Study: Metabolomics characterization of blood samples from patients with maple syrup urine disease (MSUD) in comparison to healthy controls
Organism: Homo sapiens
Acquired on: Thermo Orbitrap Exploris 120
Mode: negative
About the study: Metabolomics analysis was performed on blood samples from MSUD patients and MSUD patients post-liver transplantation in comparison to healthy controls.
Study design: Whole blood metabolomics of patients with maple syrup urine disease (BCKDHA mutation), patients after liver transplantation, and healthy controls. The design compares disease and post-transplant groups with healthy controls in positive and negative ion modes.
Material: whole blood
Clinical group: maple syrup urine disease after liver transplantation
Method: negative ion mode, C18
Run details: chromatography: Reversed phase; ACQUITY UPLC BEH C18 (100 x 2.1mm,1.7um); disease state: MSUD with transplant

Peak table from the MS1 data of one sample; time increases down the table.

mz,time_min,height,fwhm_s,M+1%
379.0445,1.65,9.4e4,2,-
164.0354,1.65,9.1e4,3,-
227.1401,1.65,9.0e4,2,-
344.1826,1.65,8.7e4,2,-
586.6937,1.65,7.7e4,3,-
491.0764,1.65,6.6e4,2,-
165.0557,1.65,3.7e5,2,-
184.0979,1.65,3.4e5,2,16
383.1444,1.65,2.9e5,2,36
476.1708,1.65,2.8e5,2,22
201.1132,1.65,1.7e5,4,-
202.1084,1.65,1.3e5,2,-
210.0772,1.65,1.3e5,2,-
284.0232,1.65,1.0e5,2,-
499.1870,1.65,9.8e4,2,-
763.3687,1.65,8.9e4,1,52
211.0587,1.65,8.8e4,2,-
448.1756,1.65,8.5e4,7,-
502.1865,1.65,8.5e4,3,33
404.1498,1.65,8.3e4,2,-
326.0995,1.65,7.7e4,2,-
727.3997,1.65,7.5e4,1,-
382.1366,1.65,6.6e4,3,-
767.2959,1.65,6.1e4,2,-
461.1815,1.65,6.1e4,2,-
285.0858,1.65,6.0e4,3,-
229.1558,1.66,2.3e5,2,-
183.0775,1.66,2.3e5,2,-
316.9906,1.66,1.8e5,2,-
696.3633,1.66,1.0e5,2,83
331.1335,1.66,8.7e4,2,-
206.0822,1.66,7.7e4,2,-
712.2757,1.66,6.1e4,5,-
481.1814,1.66,6.1e4,4,56
213.0339,1.66,4.9e5,2,8
204.0666,1.66,2.7e5,2,16
179.0575,1.66,1.8e5,2,-
119.0350,1.66,1.0e5,29,-
261.1343,1.66,9.2e4,2,-
503.1946,1.66,6.8e4,3,-
746.3985,1.66,6.6e4,2,-
410.1315,1.66,6.5e4,4,-
215.1289,1.67,3.6e5,2,14
283.0824,1.67,1.4e5,2,-
455.1650,1.67,7.6e4,4,-
610.1903,1.67,6.8e4,4,-
601.7169,1.67,5.9e4,3,70
430.1654,1.67,1.3e5,2,-
389.1354,1.67,1.0e5,2,-
93.0344,1.67,8.9e4,2,-
469.1623,1.67,7.4e4,4,-
137.0245,1.67,7.0e4,4,-
78.9189,1.68,7.0e5,9,-
238.0721,1.68,3.6e5,3,-
474.1917,1.68,3.1e5,4,24
298.0868,1.68,1.4e5,2,-
218.0823,1.68,7.3e4,2,-
413.2407,1.68,6.6e4,2,-
135.0451,1.68,5.8e4,6,-
181.0870,1.68,1.2e5,4,-
173.9910,1.68,1.1e5,3,-
457.1627,1.68,8.0e4,5,58
80.0016,1.68,7.8e4,85,-
236.0928,1.68,7.5e4,2,-
630.2702,1.68,6.7e4,3,-
103.0401,1.68,6.4e4,14,-
420.1811,1.69,5.9e5,2,21
105.0172,1.69,4.0e5,4,-
507.0650,1.69,3.0e5,2,34
198.0229,1.69,2.7e5,2,-
411.9913,1.69,1.6e5,2,-
295.0536,1.69,1.5e5,3,-
652.1139,1.69,1.3e5,2,-
625.0947,1.69,1.2e5,2,-
424.0125,1.69,1.2e5,3,-
528.2022,1.69,1.1e5,3,-
160.9310,1.69,9.9e4,7,-
471.0151,1.69,6.9e4,2,-
259.1187,1.69,6.6e4,11,-
579.7041,1.69,6.4e4,5,-
464.1520,1.69,6.3e4,4,-
159.9425,1.69,6.1e4,8,-
269.0796,1.69,4.3e5,2,-
589.1183,1.69,1.9e5,2,40
157.9447,1.69,1.9e5,19,-
465.1598,1.69,9.6e4,4,-
688.2758,1.69,8.3e4,6,-
246.0749,1.69,8.2e4,4,-
330.0322,1.69,7.8e4,3,-
130.9409,1.69,6.6e4,3,-
243.0445,1.69,6.6e4,2,-
183.1026,1.69,3.7e5,3,-
532.2337,1.69,3.0e5,3,24
423.2026,1.69,1.9e5,6,-
472.1760,1.69,1.9e5,2,-
446.1601,1.69,1.8e5,2,-
166.0510,1.69,1.7e5,4,-
425.2181,1.69,1.6e5,6,-
456.1545,1.69,1.1e5,5,43
273.0915,1.69,1.1e5,2,-
261.1245,1.69,1.1e5,2,-
418.1655,1.69,7.9e4,3,-
118.9269,1.69,7.4e4,18,-
158.9410,1.70,5.7e5,17,-
162.9339,1.70,4.4e5,17,-
285.1820,1.70,3.8e5,2,14
368.1480,1.70,1.7e5,2,-
690.2916,1.70,1.3e5,4,-
271.1664,1.70,1.2e5,2,-
143.9251,1.70,1.1e5,16,-
225.1608,1.70,1.0e5,2,-
206.9407,1.70,8.5e4,2,-
534.2127,1.70,7.5e4,4,-
518.1116,1.70,6.6e4,2,-
562.1171,1.70,6.1e4,2,-
175.0976,1.70,2.9e5,2,-
458.1603,1.70,2.9e5,2,21
172.1061,1.70,1.4e5,8,-
243.1714,1.70,1.4e5,2,-
443.1649,1.70,1.3e5,4,-
506.2178,1.70,1.2e5,5,-
230.0128,1.70,1.0e5,2,-
431.1552,1.70,7.7e4,3,-
434.6612,1.70,7.2e4,4,-
427.2339,1.70,7.0e4,5,-
78.9189,1.71,7.5e5,2,-
153.0194,1.71,4.2e5,2,-
530.2180,1.71,3.5e5,5,-
134.0611,1.71,2.9e5,2,-
225.0597,1.71,1.2e5,4,-
519.2213,1.71,1.1e5,4,-
277.9762,1.71,8.3e4,2,-
172.0404,1.71,7.4e4,2,-
214.1448,1.71,6.4e4,2,-
168.9893,1.71,7.6e5,1,-
470.1961,1.71,2.7e5,2,31
401.2406,1.71,1.0e5,2,-
435.6689,1.71,8.8e4,5,-
334.0481,1.71,8.5e4,3,-
523.1278,1.71,7.4e4,8,-
173.0819,1.71,7.1e4,3,-
424.2059,1.71,6.2e4,5,-
142.9249,1.72,7.3e5,25,-
156.0124,1.72,7.1e5,2,-
238.0774,1.72,4.2e5,2,21
225.0696,1.72,4.1e5,3,19
253.0414,1.72,1.7e5,2,-
632.2860,1.72,1.7e5,4,-
674.2970,1.72,1.7e5,5,-
429.0042,1.72,1.6e5,2,-
107.0501,1.72,1.6e5,1,-
253.0445,1.72,1.1e5,3,-
188.9515,1.72,1.0e5,3,-
447.1673,1.72,8.8e4,5,-
273.1708,1.72,8.7e4,2,-
175.0205,1.72,7.3e4,1,-
311.6660,1.72,6.9e4,1,-
331.1301,1.72,6.6e4,3,-
430.0018,1.72,6.2e4,1,-
526.9590,1.72,4.6e5,2,26
313.1194,1.72,3.4e5,2,21
229.1445,1.72,2.7e5,3,-
434.1595,1.72,1.7e5,5,-
182.0096,1.72,1.5e5,3,-
531.2213,1.72,8.4e4,6,-
634.3014,1.72,6.0e4,5,-
672.2810,1.73,2.0e5,6,40
435.1674,1.73,1.8e5,5,-
255.1139,1.73,1.8e5,3,-
458.0030,1.73,1.8e5,2,-
526.2594,1.73,1.4e5,2,-
530.9526,1.73,1.3e5,2,-
146.0346,1.73,1.3e5,54,-
504.2022,1.73,9.8e4,3,-
455.0286,1.73,9.1e4,2,-
648.2429,1.73,8.6e4,3,-
442.1568,1.73,8.3e4,4,-
490.2230,1.73,7.7e4,6,-
550.2442,1.73,7.5e4,4,-
871.3777,1.73,7.4e4,3,-
457.0255,1.73,7.2e4,2,-
310.6582,1.73,5.9e4,4,-
583.0218,1.73,6.4e5,2,17
89.0244,1.73,4.6e5,10,-
143.0714,1.73,3.7e5,2,-
207.0121,1.73,2.2e5,2,-
587.0151,1.73,1.8e5,2,-
397.0037,1.73,1.7e5,2,-
675.2996,1.73,7.6e4,4,-
299.1865,1.73,7.6e4,5,-
403.1603,1.73,6.6e4,2,-
633.2894,1.73,6.1e4,3,-
115.0765,1.73,6.8e5,5,6
433.0746,1.73,4.8e5,1,-
188.0066,1.73,4.7e5,2,-
107.0503,1.73,4.5e5,2,-
595.2220,1.73,2.0e5,2,-
286.9324,1.73,2.0e5,2,-
179.8827,1.73,2.0e5,2,-
448.1571,1.73,1.6e5,4,45
597.2379,1.73,1.5e5,2,-
79.9574,1.73,1.5e5,2,-
271.9847,1.73,1.4e5,3,-
143.1078,1.73,1.1e5,2,-
627.2119,1.73,1.0e5,2,-
302.6606,1.73,8.7e4,2,-
301.1657,1.73,8.4e4,16,-
385.1691,1.73,8.3e4,2,-
464.2072,1.73,8.0e4,3,-
613.2328,1.73,8.0e4,2,-
149.0608,1.73,7.5e4,3,-
245.1031,1.73,7.3e4,5,-
548.2282,1.73,6.3e4,7,-
340.9405,1.73,5.8e4,2,-
639.3435,1.74,6.1e5,2,38
611.2170,1.74,3.1e5,2,30
648.1905,1.74,1.9e5,1,-
516.0957,1.74,1.5e5,2,-
520.2335,1.74,1.5e5,2,24
517.0932,1.74,1.2e5,2,-
225.1132,1.74,1.2e5,10,-
410.2266,1.74,1.0e5,5,-
571.1489,1.74,1.0e5,5,-
593.2064,1.74,9.6e4,2,-
609.2011,1.74,9.2e4,2,-
447.1300,1.74,7.2e4,2,-
476.2073,1.74,6.0e5,2,27
432.1810,1.74,3.7e5,2,21
159.1027,1.74,3.1e5,3,-
518.2179,1.74,2.8e5,5,-
560.1012,1.74,2.0e5,2,-
514.3247,1.74,1.4e5,2,-
243.1238,1.74,1.3e5,13,-
606.2688,1.74,1.0e5,9,-
571.2223,1.74,9.9e4,2,-
752.4273,1.74,8.4e4,1,-
511.3502,1.74,8.3e4,2,-
214.0187,1.74,6.4e4,4,-
871.3418,1.74,6.2e4,4,-
212.9792,1.75,6.4e5,4,-
583.2809,1.75,5.5e5,2,39
656.2860,1.75,3.5e5,2,30
141.0921,1.75,2.4e5,2,-
693.8681,1.75,2.2e5,2,61
228.1605,1.75,1.6e5,2,-
211.0976,1.75,1.3e5,4,-
341.1969,1.75,1.2e5,9,-
431.2285,1.75,9.5e4,2,-
96.0203,1.75,6.4e4,73,-
264.1298,1.75,6.1e4,2,-
492.1778,1.75,5.9e4,2,-
573.2379,1.75,5.8e4,2,-
226.0180,1.75,5.8e4,1,-
516.2023,1.75,4.6e5,4,27
409.2232,1.75,4.6e5,5,-
407.2076,1.75,4.1e5,5,23
164.0717,1.75,3.8e5,2,-
157.0870,1.75,3.6e5,3,-
426.1621,1.75,2.3e5,5,41
381.1919,1.75,1.6e5,11,-
241.1082,1.75,1.4e5,3,-
486.1991,1.75,1.4e5,4,-
399.2025,1.75,1.3e5,7,-
155.0714,1.75,1.1e5,7,-
895.3782,1.75,7.2e4,3,-
449.1831,1.75,7.0e4,5,-
696.3644,1.75,6.7e4,2,-
415.1974,1.75,6.3e4,2,-
508.1353,1.75,6.1e4,5,-
201.1133,1.76,2.9e5,3,-
658.3021,1.76,2.3e5,2,33
245.0819,1.76,2.0e5,2,-
207.1026,1.76,1.1e5,5,-
853.3311,1.76,1.0e5,4,-
483.2238,1.76,1.0e5,5,-
277.1558,1.76,8.7e4,2,-
500.2074,1.76,8.4e4,4,-
472.2188,1.76,7.6e4,4,-
181.0540,1.76,7.4e4,2,-
151.0401,1.76,7.0e4,9,-
363.1813,1.76,6.7e4,8,-
282.0191,1.76,7.3e5,2,11
146.0248,1.76,3.3e5,2,-
188.0751,1.76,2.1e5,2,-
262.6204,1.76,1.9e5,2,-
509.1485,1.76,1.5e5,8,49
319.6633,1.76,1.2e5,4,44
499.1280,1.76,9.4e4,7,-
237.0803,1.76,7.4e4,2,-
215.0019,1.76,6.5e4,1,-
135.0451,1.76,6.2e4,3,-
555.1541,1.77,4.9e5,4,32
243.1602,1.77,4.4e5,2,14
488.2069,1.77,2.1e5,3,27
507.1330,1.77,1.8e5,5,-
232.9948,1.77,1.7e5,2,-
315.1814,1.77,1.3e5,2,-
405.1919,1.77,1.0e5,5,-
604.2530,1.77,9.9e4,7,-
855.3832,1.77,9.2e4,3,-
217.1081,1.77,9.1e4,6,-
239.0925,1.77,8.8e4,3,-
546.2127,1.77,6.9e4,9,-
287.6117,1.77,6.5e4,2,-
560.2281,1.77,6.3e4,4,-
285.1344,1.77,6.0e4,9,-
153.0921,1.77,9.1e4,5,-
253.0718,1.77,6.7e4,2,-
167.1077,1.77,6.5e4,4,-
221.0819,1.78,5.7e5,2,14
245.0965,1.78,4.7e5,2,-
616.2911,1.78,3.4e5,2,30
427.1702,1.78,1.5e5,3,41
211.1088,1.78,8.3e4,2,-
231.1238,1.78,6.8e4,5,-
127.1128,1.78,3.4e5,2,-
532.2336,1.78,3.3e5,2,23
448.2118,1.78,2.7e5,2,-
297.1708,1.78,1.4e5,2,-
553.1385,1.78,1.3e5,5,-
345.0217,1.78,8.7e4,1,-
572.2274,1.78,6.7e4,6,-
217.0176,1.78,6.4e4,2,-
365.1969,1.78,4.0e5,11,-
385.2232,1.78,3.6e5,5,-
562.2428,1.78,1.5e5,8,-
337.1424,1.78,1.2e5,3,-
213.0225,1.78,7.6e4,3,-
271.1188,1.78,6.0e4,6,-
315.1450,1.78,6.0e4,7,-
254.6229,1.79,5.1e5,2,40
224.0928,1.79,2.2e5,2,-
245.1394,1.79,2.0e5,3,-
223.0975,1.79,7.5e4,5,-
510.2532,1.79,7.5e4,2,-
331.1337,1.79,4.2e5,2,17
279.6142,1.79,2.6e5,2,24
618.3071,1.79,1.6e5,2,-
431.0587,1.79,1.6e5,2,-
257.1394,1.79,1.5e5,5,-
582.2689,1.79,1.5e5,5,-
203.1077,1.79,1.5e5,2,-
177.0340,1.79,1.2e5,2,-
255.1602,1.79,1.2e5,9,-
383.1534,1.79,1.0e5,2,-
440.1777,1.79,1.0e5,3,-
215.1289,1.80,3.1e5,2,-
205.9424,1.80,2.9e5,16,-
195.1027,1.80,1.8e5,3,-
485.1484,1.80,1.6e5,6,-
301.2021,1.80,1.4e5,2,-
498.1917,1.80,1.1e5,2,-
274.1119,1.80,1.0e5,2,-
120.0125,1.80,7.5e4,4,-
544.2331,1.80,6.4e4,3,-
342.1014,1.80,6.1e4,1,-
341.1146,1.80,6.0e4,5,-
502.2230,1.80,3.3e5,2,23
241.1445,1.80,1.8e5,3,-
386.2265,1.80,8.9e4,6,-
472.2117,1.80,8.1e4,2,-
468.1876,1.80,6.1e4,6,-
213.1132,1.81,5.1e5,2,18
537.1435,1.81,2.9e5,6,-
297.1344,1.81,2.7e5,3,-
283.1552,1.81,1.4e5,7,-
357.1555,1.81,1.2e5,3,-
248.1326,1.81,8.1e4,2,-
724.2643,1.81,6.6e4,1,-
343.1399,1.81,5.8e4,2,-
405.1192,1.81,2.8e5,2,21
674.3215,1.81,1.9e5,2,44
566.2746,1.81,1.8e5,6,29
525.1798,1.81,1.1e5,10,-
467.2287,1.81,1.0e5,7,-
385.1690,1.81,9.8e4,3,-
182.9886,1.81,9.6e4,4,-
265.1117,1.81,9.5e4,2,-
299.1500,1.81,8.8e4,11,-
99.0451,1.81,8.5e4,8,-
609.2512,1.81,7.9e4,5,-
413.2545,1.81,7.9e4,6,-
557.1697,1.81,7.6e4,12,-
646.3206,1.81,7.5e4,1,-
165.1285,1.81,6.2e4,5,-
288.6195,1.82,6.9e5,2,26
369.2282,1.82,4.8e5,6,-
336.6572,1.82,4.8e5,2,28
223.1340,1.82,3.6e5,5,-
221.1183,1.82,2.6e5,4,-
610.3001,1.82,1.1e5,5,-
264.6261,1.82,1.0e5,3,-
401.2181,1.82,1.0e5,3,-
371.2438,1.82,9.7e4,5,-
71.0138,1.82,9.7e4,4,-
129.0921,1.82,9.4e4,5,-
323.1865,1.82,8.4e4,11,-
389.1970,1.82,7.8e4,9,-
456.2240,1.82,7.4e4,7,-
567.0162,1.82,6.0e4,2,-
